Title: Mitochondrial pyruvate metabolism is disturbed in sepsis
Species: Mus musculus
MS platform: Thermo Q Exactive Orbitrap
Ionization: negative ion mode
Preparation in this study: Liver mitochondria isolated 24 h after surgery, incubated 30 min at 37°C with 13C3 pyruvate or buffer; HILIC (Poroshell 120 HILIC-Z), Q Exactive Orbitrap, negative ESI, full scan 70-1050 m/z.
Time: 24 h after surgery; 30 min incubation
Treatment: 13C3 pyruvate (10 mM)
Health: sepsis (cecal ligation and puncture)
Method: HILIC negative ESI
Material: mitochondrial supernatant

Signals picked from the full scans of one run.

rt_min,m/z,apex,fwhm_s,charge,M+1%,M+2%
4.20,119.035,1.7e6,4,-,-,-
4.20,79.957,3.0e5,12,-,-,-
4.24,155.002,3.6e6,22,-,-,-
4.30,208.059,3.0e5,12,-,-,-
4.35,79.957,3.2e5,7,-,-,-
4.38,99.009,7.3e5,2,-,-,-
4.42,119.035,1.9e6,21,-,-,-
4.49,99.009,8.7e5,6,-,-,-
4.54,115.921,3.6e6,5,-,-,-
4.58,99.009,7.9e5,2,-,-,-
4.60,208.059,3.8e5,14,-,-,-
4.61,156.103,2.7e6,177,-,-,-
4.61,114.056,2.1e6,177,-,-,-
4.62,155.002,4.0e6,22,-,-,-
4.62,99.009,8.4e5,14,-,-,-
4.67,208.059,4.5e5,10,-,-,-
4.70,119.035,1.9e6,8,-,-,-
4.71,115.921,3.7e6,49,-,-,-
4.73,155.002,4.1e6,5,-,-,-
4.75,79.957,9.3e5,7,-,-,-
4.81,208.059,9.4e5,9,-,-,-
4.84,439.118,7.5e5,16,1,15,-
4.86,79.957,1.6e6,20,-,-,-
4.86,209.064,9.2e5,34,-,-,-
4.86,386.020,4.5e5,19,-,-,-
4.87,290.067,2.8e6,34,1,9,-
4.87,417.136,1.9e6,14,1,15,8
4.87,307.989,1.6e6,23,1,7,-
4.87,384.025,1.1e6,25,-,-,-
4.87,385.023,8.8e5,23,-,-,-
4.87,276.051,6.2e5,34,-,-,-
4.87,209.062,4.4e5,32,-,-,-
4.87,382.028,3.8e5,37,-,-,-
4.89,304.051,4.1e5,34,-,-,-
4.91,116.929,9.2e6,4,-,-,-
4.91,208.059,9.8e5,22,-,-,-
4.92,208.071,4.1e5,22,-,-,-
5.02,116.929,9.0e6,2,-,-,-
5.13,79.957,1.1e6,9,-,-,-
5.18,113.024,1.7e6,9,-,-,-
5.20,119.035,1.9e6,40,-,-,-
5.22,208.060,5.2e5,6,-,-,-
5.29,208.060,3.2e5,4,-,-,-
5.43,113.024,1.7e6,12,-,-,-
5.49,127.002,2.2e6,3,-,-,-
5.50,113.024,1.7e6,2,-,-,-
5.52,119.035,1.9e6,17,-,-,-
5.57,155.002,5.3e6,67,-,-,-
5.71,119.035,1.7e6,8,-,-,-
5.71,194.905,9.3e5,58,-,-,-
5.80,119.035,1.7e6,7,-,-,-
6.03,114.056,2.6e6,219,-,-,-
6.07,156.103,5.4e6,225,1,9,-
6.17,155.002,5.9e6,19,-,-,-
6.18,113.024,1.9e6,41,-,-,-
6.18,202.987,1.0e6,171,-,-,-
6.22,113.024,1.6e6,4,-,-,-
6.22,335.077,9.4e5,5,1,13,-
6.22,240.121,7.6e5,5,-,-,-
6.22,334.079,5.8e5,6,1,13,41
6.23,155.002,5.8e6,7,-,-,-
6.25,176.950,3.8e5,124,-,-,-
6.31,447.901,5.5e5,117,-,-,-
6.34,411.934,5.7e5,162,-,-,-
6.36,113.024,1.8e6,7,-,-,-
6.36,220.960,1.7e6,125,-,-,-
6.36,174.954,1.1e6,126,-,-,-
6.36,222.955,6.4e5,119,-,-,-
6.37,221.957,2.8e6,126,-,-,-
6.37,177.968,2.2e6,127,-,-,-
6.40,369.923,4.2e5,82,-,-,-
6.43,370.921,4.2e5,83,-,-,-
6.45,113.024,1.8e6,15,-,-,-
6.47,257.924,6.3e5,101,-,-,-
6.48,289.895,3.3e5,95,-,-,-
6.51,448.899,4.8e5,109,-,-,-
6.62,112.098,9.8e5,9,-,-,-
6.62,274.029,1.0e6,9,-,-,-
6.62,179.073,9.7e5,9,-,-,-
6.62,273.031,6.5e5,9,-,-,-
6.63,239.093,7.5e5,9,-,-,-
6.63,156.087,4.8e5,8,-,-,-
6.64,156.085,1.7e6,9,-,-,-
6.64,139.080,5.1e5,7,-,-,-
6.64,138.074,4.2e5,8,-,-,-
6.65,155.078,3.7e5,9,-,-,-
6.70,113.024,1.8e6,9,-,-,-
6.81,113.024,1.7e6,3,-,-,-
6.81,385.962,3.8e5,130,-,-,-
6.85,113.024,1.6e6,2,-,-,-
6.85,304.957,4.1e5,122,-,-,-
6.97,190.108,3.0e5,226,-,-,-
6.98,262.165,1.0e6,212,-,-,-
6.98,308.170,3.8e5,166,-,-,-
6.99,155.002,8.1e6,44,-,-,-
6.99,302.962,1.0e6,132,-,-,-
6.99,353.941,9.5e5,162,-,-,-
7.02,280.175,5.9e5,215,-,-,-
7.02,176.093,3.1e5,334,-,-,-
7.03,132.067,5.9e5,220,-,-,-
7.07,384.964,3.2e5,138,-,-,-
7.08,155.002,8.1e6,3,-,-,-
7.08,183.898,5.1e5,130,-,-,-
7.09,303.960,1.8e6,140,-,-,-
7.15,98.061,5.3e5,194,-,-,-
7.17,316.120,7.9e5,199,-,-,-
7.17,410.936,3.5e5,162,-,-,-
7.24,308.206,3.4e5,188,-,-,-
7.31,184.895,1.0e6,163,-,-,-
7.33,354.175,3.6e5,200,-,-,-
7.38,322.185,1.6e6,220,-,-,-
7.39,115.921,5.1e6,117,-,-,-
7.40,229.929,3.0e5,163,-,-,-
7.44,187.010,3.3e5,197,-,-,-
7.49,140.986,7.2e5,187,-,-,-
7.58,211.919,5.4e5,163,-,-,-
7.64,368.152,6.1e5,142,-,-,-
7.65,234.969,3.4e5,101,-,-,-
7.66,140.108,2.8e6,253,-,-,-
7.67,115.921,6.1e6,20,-,-,-
7.74,208.950,5.4e6,101,-,-,-
7.78,212.075,7.8e6,52,-,-,-
7.79,115.921,6.2e6,4,-,-,-
7.90,209.004,4.1e5,137,-,-,-
7.90,234.969,3.3e5,19,-,-,-
7.94,306.191,4.3e5,207,-,-,-
7.94,345.274,3.9e5,55,-,-,-
7.95,130.944,3.4e6,51,-,-,-
7.96,115.921,7.7e6,12,-,-,-
7.98,117.929,3.5e6,94,-,-,-
7.98,75.009,2.9e6,105,-,-,-
7.98,318.227,1.4e6,78,-,-,-
7.99,159.122,6.1e5,86,-,-,-
8.00,301.126,3.8e5,110,-,-,-
8.01,209.947,3.0e5,161,-,-,-
8.04,207.952,7.4e5,160,-,-,-
8.08,99.006,3.1e5,104,-,-,-
8.10,181.072,3.1e5,113,-,-,-
8.17,234.969,3.2e5,16,-,-,-
8.20,158.119,6.4e6,98,-,-,-
8.20,240.121,6.4e5,75,-,-,-
8.25,338.199,5.5e5,111,-,-,-
8.26,326.109,3.2e5,8,-,-,-
8.27,338.141,4.5e5,70,-,-,-
8.27,134.047,3.3e5,9,-,-,-
8.27,234.981,3.1e5,140,-,-,-
8.28,94.981,3.0e6,88,-,-,-
8.28,113.024,2.2e6,122,1,6,-
8.28,116.931,3.2e5,20,-,-,-
8.30,234.969,3.1e5,17,-,-,-
8.32,127.996,3.3e5,74,-,-,-
8.37,172.134,7.7e5,39,-,-,-
8.37,238.869,5.7e5,52,-,-,-
8.38,234.969,3.3e5,11,-,-,-
8.38,242.872,3.2e5,54,-,-,-
8.39,300.126,3.8e6,146,1,10,-
8.39,221.955,8.0e5,147,-,-,-
8.40,101.024,5.4e6,90,-,-,-
8.40,89.024,3.7e6,69,-,-,-
8.43,202.145,3.4e5,32,-,-,-
8.44,401.129,9.8e5,96,1,16,-
8.45,236.991,5.6e5,111,-,-,-
8.45,234.981,3.3e5,43,-,-,-
8.47,178.973,9.0e5,78,-,-,-
8.47,139.038,5.9e5,42,-,-,-
8.47,234.969,3.6e5,13,-,-,-
8.47,102.056,3.0e5,232,-,-,-
8.51,117.929,4.5e6,36,1,8,-
8.51,237.870,5.3e5,56,-,-,-
8.53,234.872,4.7e5,54,-,-,-
8.53,334.079,4.4e5,88,-,-,-
8.55,208.950,5.9e6,48,-,-,-
8.55,201.025,3.9e6,174,-,-,-
8.55,172.958,1.7e6,85,-,-,-
8.55,118.927,1.2e6,167,-,-,-
8.55,240.870,9.0e5,59,-,-,-
8.55,161.914,7.7e5,31,-,-,-
8.55,90.924,3.4e5,27,-,-,-
8.55,194.905,3.3e5,25,-,-,-
8.56,335.077,8.1e5,94,-,-,-
8.56,236.870,3.1e5,54,-,-,-
8.58,134.895,3.9e5,23,-,-,-
8.59,87.009,6.8e6,42,-,-,-
8.59,96.970,4.7e6,71,-,-,-
8.59,157.012,1.0e6,27,-,-,-
8.59,239.871,3.6e5,47,-,-,-
8.60,185.043,4.1e6,52,-,-,-
8.60,223.019,2.9e6,89,-,-,-
8.60,169.012,1.9e6,45,-,-,-
8.60,270.942,1.1e6,155,-,-,-
8.60,305.022,8.5e5,70,-,-,-
8.60,183.027,5.8e5,39,-,-,-
8.60,320.970,3.7e5,117,-,-,-
8.60,280.167,3.3e5,73,-,-,-
8.61,400.976,5.0e5,106,-,-,-
8.61,435.945,4.3e5,154,-,-,-
8.61,381.007,3.1e5,55,-,-,-
8.65,299.005,1.5e6,89,-,-,-
8.65,190.949,1.0e6,23,-,-,-
8.65,237.950,9.2e5,50,-,-,-
